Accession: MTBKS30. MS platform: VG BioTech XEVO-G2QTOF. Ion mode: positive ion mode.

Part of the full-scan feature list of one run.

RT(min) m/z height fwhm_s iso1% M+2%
0.11 97.967 3.8e1 4 - -
0.27 97.967 2.9e1 2 - -
0.83 122.924 1.6e3 3 - -
0.96 70.065 8.8e2 3 - -
0.97 84.079 4.8e1 4 - -
1.00 84.044 6.2e2 5 - -
1.00 82.029 4.0e2 3 - -
1.11 142.122 7.2e2 6 - -
1.24 130.086 8.2e1 6 - -
1.28 70.065 5.5e2 3 - -
1.34 100.038 2.4e2 5 - -
1.34 85.027 6.8e1 4 - -
1.35 82.029 5.0e2 7 - -
1.35 100.041 2.3e2 3 - -
1.46 84.044 1.1e3 6 9 -
1.68 143.131 6.0e1 7 - -
1.72 143.126 2.1e2 1 - -
1.74 111.079 2.9e2 6 - -
1.76 142.122 2.6e3 4 - -
1.76 111.083 3.6e2 2 - -
1.81 93.070 6.4e2 3 13 -
1.81 77.038 2.7e2 4 - -
1.81 121.064 3.9e3 5 8 -
1.81 91.053 4.2e2 4 - -
1.81 103.054 3.8e2 4 - -
1.98 188.093 4.3e2 3 - -
2.03 152.084 2.2e1 4 - -
2.06 119.048 1.4e2 2 - -
2.08 91.053 1.1e2 1 - -
2.22 163.040 1.7e2 2 - -
2.23 251.142 2.4e2 3 - -
2.29 149.058 8.8e1 1 - -
2.29 103.055 1.2e2 1 - -
2.29 120.080 1.4e3 2 - -
2.37 178.058 4.0e1 1 - -
2.37 676.242 6.0e2 2 - -
2.38 678.249 7.7e1 1 - -
2.38 677.264 1.5e2 2 - -
2.39 176.090 6.8e1 1 - -
2.43 145.027 3.6e2 2 - -
2.43 251.139 1.3e3 3 21 -
2.43 135.044 2.9e2 2 - -
2.43 89.107 2.0e2 3 - -
2.44 72.082 1.7e2 2 - -
2.44 164.038 1.0e2 2 - -
2.44 234.112 3.3e2 3 - -
2.44 117.033 1.6e2 3 - -
2.45 163.039 1.5e3 3 - -
2.45 89.039 1.1e2 3 - -
2.46 145.031 1.9e2 1 - -
2.47 89.112 9.9e1 4 - -
2.48 249.126 3.6e1 2 - -
2.49 135.040 8.8e1 1 - -
2.68 89.037 5.9e2 4 - -
2.71 163.039 2.3e3 5 18 -
2.71 135.044 7.4e2 5 14 -
2.71 117.033 6.2e2 4 - -
2.72 145.028 1.1e3 5 - -
2.72 107.048 1.1e2 5 - -
2.84 120.057 5.5e2 3 17 -
2.85 135.080 8.2e3 5 13 1
2.85 105.070 2.0e3 5 12 -
2.85 103.053 6.4e2 6 8 -
2.85 79.054 4.9e2 4 - -
2.85 77.039 2.0e2 5 - -
2.85 91.053 1.4e2 7 - -
2.85 107.086 8.2e1 6 - -
2.85 107.046 6.5e1 6 - -
2.87 79.057 1.8e2 3 - -
3.00 136.087 7.0e1 2 - -
3.03 147.063 5.5e1 2 - -
3.04 129.055 9.4e1 2 - -
3.05 287.055 2.9e3 2 26 -
3.05 449.107 2.5e3 2 - -
3.05 758.226 5.0e2 2 - -
3.08 135.043 1.0e3 3 - -
3.08 89.039 6.1e2 4 - -
3.10 163.039 2.7e3 4 - -
3.10 145.028 1.3e3 4 - -
3.11 117.034 7.2e2 4 - -
3.11 164.035 4.5e1 3 - -
3.14 287.055 5.1e3 3 18 -
3.14 449.107 4.0e3 3 - -
3.14 289.069 8.1e1 2 - -
3.15 757.217 2.9e3 2 43 6
3.16 611.159 1.2e3 3 - -
3.16 595.180 2.5e2 3 - -
3.16 760.219 8.5e1 2 - -
3.16 595.170 3.5e2 3 - -
3.16 71.050 5.6e1 4 - -
3.17 451.118 1.2e2 4 - -
3.26 262.111 2.5e2 2 - -
3.40 163.039 7.6e2 4 - -
3.40 89.038 2.4e2 2 - -
3.41 135.044 3.4e2 3 - -
3.41 145.029 2.7e2 9 - -
3.42 117.030 1.3e2 3 - -
3.42 89.041 9.4e1 3 - -
3.42 164.046 5.7e1 3 - -
3.42 164.038 2.5e1 3 - -
3.58 237.190 5.6e1 2 - -
3.59 235.181 1.2e3 4 - -
3.59 86.096 9.8e2 5 10 -
3.71 285.130 8.3e1 2 - -
3.79 133.047 1.7e2 5 - -
3.79 97.026 4.3e1 6 - -
3.80 73.028 4.0e1 7 - -
3.93 85.028 1.4e2 3 - -
3.93 147.066 8.5e1 3 - -
4.19 287.054 7.3e3 4 19 -
4.19 595.166 1.0e3 2 28 -
4.20 85.027 1.4e2 2 - -
4.20 147.064 7.5e1 1 - -
4.22 145.049 6.0e1 2 - -
4.23 71.050 6.2e1 3 - -
4.38 562.189 5.2e2 1 - -
4.38 314.139 3.0e2 2 - -
4.40 145.029 9.0e1 2 - -
4.53 576.304 4.7e2 2 53 -
4.58 624.275 4.7e2 4 64 -
4.62 301.159 4.5e1 5 - -
4.62 590.277 1.5e3 2 - -
4.62 608.289 1.3e3 4 33 -
4.62 171.080 2.6e2 2 - -
4.62 169.088 2.3e2 6 - -
4.62 423.211 7.4e1 2 - -
4.62 125.060 2.6e1 4 - -
4.82 169.084 8.9e1 6 - -
4.90 133.100 4.8e1 2 - -
4.94 781.361 1.2e2 1 - -
4.94 437.281 1.1e2 2 - -
5.00 169.084 5.4e2 5 - -
5.14 441.291 9.3e1 2 - -
5.15 237.163 4.3e1 5 - -
5.15 424.297 3.8e1 2 - -
5.15 423.293 7.7e1 2 - -
5.20 1023.535 4.6e2 4 - -
5.30 170.089 2.5e2 4 - -
5.30 125.097 2.3e2 3 - -
5.38 403.229 4.1e1 6 - -
5.39 547.194 2.3e2 5 - -
5.39 449.212 9.2e1 6 - -
5.39 585.216 6.9e1 8 - -
5.41 450.238 8.3e1 5 - -
5.41 365.212 4.1e1 5 - -
5.42 486.260 4.9e2 5 - -
5.42 565.217 2.3e2 3 - -
5.43 504.284 2.0e2 4 - -
5.45 169.086 1.8e3 10 - -
5.45 1202.460 1.7e3 4 47 -
5.45 468.248 1.6e2 6 - -
5.45 549.203 4.2e1 4 - -
5.46 583.222 1.2e3 8 - -
5.51 125.100 2.4e2 8 - -
5.53 107.084 1.4e2 6 - -
5.54 81.069 5.7e1 8 - -
5.55 109.062 7.2e1 7 - -
5.69 123.080 2.6e2 4 - -
5.72 283.172 2.9e2 9 - -
5.79 107.085 7.3e1 2 - -
5.80 169.086 2.6e3 12 11 -
5.80 569.234 2.4e2 7 - -
5.80 125.059 1.3e2 4 - -
5.82 567.226 2.7e3 9 - -
5.82 381.139 2.2e2 7 - -
5.82 469.259 1.2e2 8 - -
5.82 173.097 8.7e1 4 - -
5.82 263.144 7.7e1 9 - -
5.82 235.149 6.8e1 5 - -
5.82 281.156 6.8e1 6 - -
5.83 531.206 2.6e2 9 51 -
5.83 187.112 2.2e1 9 - -
5.84 415.224 1.1e2 9 - -
5.84 151.072 4.7e1 6 - -
5.84 452.240 2.6e1 5 - -
5.86 381.133 1.6e2 5 - -
5.86 153.090 1.1e2 6 - -
5.89 433.238 9.7e1 8 - -
5.91 549.214 1.3e2 10 - -
6.03 123.083 1.6e2 4 - -
6.03 151.074 5.2e1 4 - -
6.04 485.255 2.5e3 3 - -
6.04 317.174 1.4e2 4 - -
6.05 169.085 2.3e3 5 11 -
6.05 449.232 1.3e3 3 - -
6.05 281.153 5.5e2 3 - -
6.05 467.240 3.5e2 3 - -
6.05 487.259 1.6e2 4 - -
6.05 282.161 7.0e1 3 - -
6.06 263.143 4.9e1 4 - -
6.10 123.080 5.5e1 5 - -
6.17 549.211 5.9e1 3 - -
6.19 147.117 4.1e1 2 - -
6.24 123.079 2.3e2 5 - -
6.30 125.096 4.2e1 5 - -
6.38 433.230 8.1e1 3 - -
6.42 451.250 3.2e2 4 - -
6.51 435.254 5.3e2 3 - -
6.52 265.166 1.3e2 3 - -
6.57 266.162 3.7e1 3 - -
6.58 454.263 7.4e1 2 - -
6.60 453.268 1.5e2 2 - -
6.62 451.234 1.6e2 2 - -
6.63 451.250 2.0e2 3 - -
6.71 423.291 1.1e3 4 35 -
6.71 255.212 4.4e2 3 - -
6.71 145.099 7.1e1 4 - -
6.73 406.276 8.3e1 5 - -
6.74 169.085 3.7e2 4 - -
6.74 159.118 9.6e1 4 - -
6.74 133.098 5.4e1 3 - -
6.75 123.084 1.1e2 6 - -
6.89 637.330 2.7e2 6 - -
6.89 264.146 2.4e2 5 - -
6.89 263.136 2.1e2 5 - -
6.89 337.153 2.0e2 5 - -
6.89 293.193 1.5e2 5 - -
6.89 289.161 1.2e2 5 - -
6.89 147.116 6.2e1 8 - -
6.90 973.529 3.1e4 5 67 24
6.90 469.258 2.2e4 6 34 2
6.90 283.168 1.3e4 5 - -
6.90 169.085 9.3e3 5 11 5
6.90 433.236 8.1e3 6 33 2
6.90 265.158 6.2e3 5 21 -
6.90 301.179 4.1e3 6 - -
6.90 937.507 1.9e3 6 - -
6.90 955.512 1.6e3 5 - -
6.90 452.250 1.3e3 5 - -
6.90 416.229 9.6e2 4 - -
6.90 939.517 5.0e2 6 - -
6.90 337.166 4.3e2 5 - -
6.90 285.176 3.8e2 6 - -
6.90 125.095 3.6e2 5 - -
6.90 389.217 3.3e2 5 - -
6.90 397.222 2.2e2 6 - -
6.90 920.505 1.9e2 5 39 -
6.90 123.079 1.9e2 7 - -
6.90 153.088 1.6e2 5 - -
6.90 223.108 1.4e2 5 - -
6.90 185.095 1.2e2 8 - -
6.90 309.182 9.9e1 5 - -
6.90 638.356 9.2e1 5 - -
6.90 147.080 7.9e1 7 - -
6.90 211.103 7.0e1 7 - -
6.94 938.524 4.7e2 6 - -
6.94 143.086 4.3e1 6 - -
6.95 453.269 7.9e1 7 - -
7.09 469.269 9.5e1 2 - -
7.20 223.108 5.7e1 8 - -
7.22 261.128 9.8e1 4 - -
7.22 181.104 6.2e1 6 - -
7.23 415.222 3.1e2 4 - -
7.23 171.079 1.7e2 4 - -
7.23 109.100 8.2e1 3 - -
7.24 433.238 1.9e3 4 - -
7.24 415.237 2.4e2 4 - -
7.24 263.140 2.3e2 3 - -
7.24 397.220 1.5e2 4 - -
7.24 281.150 1.2e2 7 - -
7.24 105.070 2.5e1 4 - -
7.26 301.157 6.3e1 4 - -
7.27 434.236 4.5e2 3 18 -
7.27 273.163 1.2e2 3 - -
7.39 263.140 1.5e2 5 - -
7.39 107.085 2.1e1 6 - -
7.40 435.254 1.2e3 6 31 -
7.40 212.114 3.8e1 5 - -
7.42 265.156 2.5e2 6 - -
7.56 497.270 2.5e2 4 - -
7.56 265.156 1.4e2 3 - -
7.56 479.269 6.6e1 4 - -
7.59 169.083 2.4e1 3 - -
7.60 498.285 1.1e2 3 - -
7.60 267.176 7.9e1 3 - -
7.78 433.239 9.2e1 3 - -
7.79 451.254 1.7e2 3 - -
7.79 452.245 8.5e1 2 - -
7.96 169.087 3.8e2 3 - -
7.96 267.176 3.9e2 3 - -
7.96 453.259 3.3e2 3 - -
8.13 449.234 1.8e2 4 46 -
8.21 95.086 3.0e1 5 - -
8.22 215.176 4.5e1 4 - -
8.41 353.269 1.7e2 3 - -
8.51 185.080 1.2e2 3 - -
8.51 86.096 1.0e2 3 - -
8.53 184.073 2.2e3 4 - -
8.53 518.323 1.3e3 5 36 -
8.53 519.326 4.9e2 3 - -
8.54 125.000 1.4e2 3 - -
9.12 520.339 2.5e3 5 33 -
9.12 523.335 4.7e1 4 - -
9.13 184.073 4.4e3 4 - -
9.14 124.998 1.5e2 2 - -
9.14 185.085 1.0e2 3 - -
9.15 86.095 1.9e2 1 - -
9.15 185.076 2.9e2 3 - -
9.15 522.352 1.3e2 4 - -
9.15 502.336 1.9e2 2 - -
9.15 520.292 3.8e1 3 - -
9.32 104.106 7.3e1 2 - -
10.79 547.237 2.3e2 2 - -
10.80 519.236 1.8e2 2 - -
10.80 609.254 1.7e2 4 - -
10.80 609.277 1.6e2 2 - -
10.80 475.211 8.2e1 2 - -
10.80 606.249 4.8e2 3 - -
10.81 548.234 1.5e2 1 - -
10.81 609.265 2.7e2 3 - -
10.81 579.251 8.7e1 2 - -
10.82 607.256 2.5e3 4 - -
10.82 519.218 7.4e1 1 - -
10.82 548.224 9.0e1 2 - -
10.82 474.199 4.4e1 1 - -
10.83 520.245 7.8e1 1 - -
10.83 447.215 6.5e1 3 - -
10.83 608.260 1.1e3 4 - -
10.83 547.241 2.4e2 1 - -
10.83 579.276 1.4e2 1 - -
10.83 475.221 5.5e1 5 - -
10.86 610.269 3.5e1 6 - -
10.89 608.272 3.8e2 4 - -
10.90 548.234 1.2e2 2 - -
10.91 547.228 1.7e2 2 - -
11.10 621.270 2.3e4 6 42 9
11.10 620.263 6.0e2 4 - -
11.10 447.213 3.9e2 8 30 -
11.10 594.287 2.3e2 5 - -
11.11 561.250 3.7e3 6 - -
11.11 565.276 1.0e2 4 - -
11.11 487.213 9.5e1 4 - -
11.11 501.213 5.4e1 5 - -
11.16 591.271 4.1e1 5 - -
11.17 447.247 6.0e1 9 - -
11.18 593.275 4.5e4 4 40 8
11.18 533.254 5.8e3 3 38 7
11.18 592.270 1.4e3 4 - -
11.18 461.230 1.4e3 3 - -
11.18 565.292 1.4e2 4 - -
11.18 463.235 1.4e2 4 - -
11.18 591.245 1.2e2 9 - -
11.20 445.204 1.6e2 7 - -
11.20 460.204 1.2e2 3 - -
11.20 434.237 1.1e2 3 - -
11.20 534.203 5.9e1 7 - -
11.20 566.249 5.2e1 4 - -
11.21 519.234 1.1e2 5 - -
11.22 591.273 1.0e2 5 - -
11.22 597.283 4.5e1 7 - -
11.23 594.218 8.0e1 4 - -
11.33 623.288 3.8e3 2 35 -
11.41 607.290 4.6e4 5 - -
11.42 579.246 5.5e1 4 - -
11.72 525.223 3.7e2 7 49 -
11.81 526.247 5.8e1 7 - -
11.97 147.933 1.6e2 8 - -
12.06 149.932 1.8e2 10 - -
12.06 106.907 3.5e1 7 - -
12.24 149.929 1.4e2 14 - -
12.24 108.908 6.2e1 4 - -
12.32 147.931 1.6e2 7 - -
12.34 149.932 1.4e2 12 - -
12.36 147.934 1.1e2 9 - -
12.49 147.930 2.4e2 5 - -
12.61 149.932 1.3e2 4 - -
12.61 108.904 8.3e1 3 - -
12.64 106.908 6.7e1 8 - -
13.24 97.966 7.8e1 5 - -
13.36 97.969 5.0e1 8 - -
13.55 97.969 7.3e1 4 - -
13.92 97.965 3.8e1 8 - -
14.08 97.971 3.7e1 6 - -
14.51 141.956 3.9e1 3 - -
14.89 97.970 5.6e1 2 - -
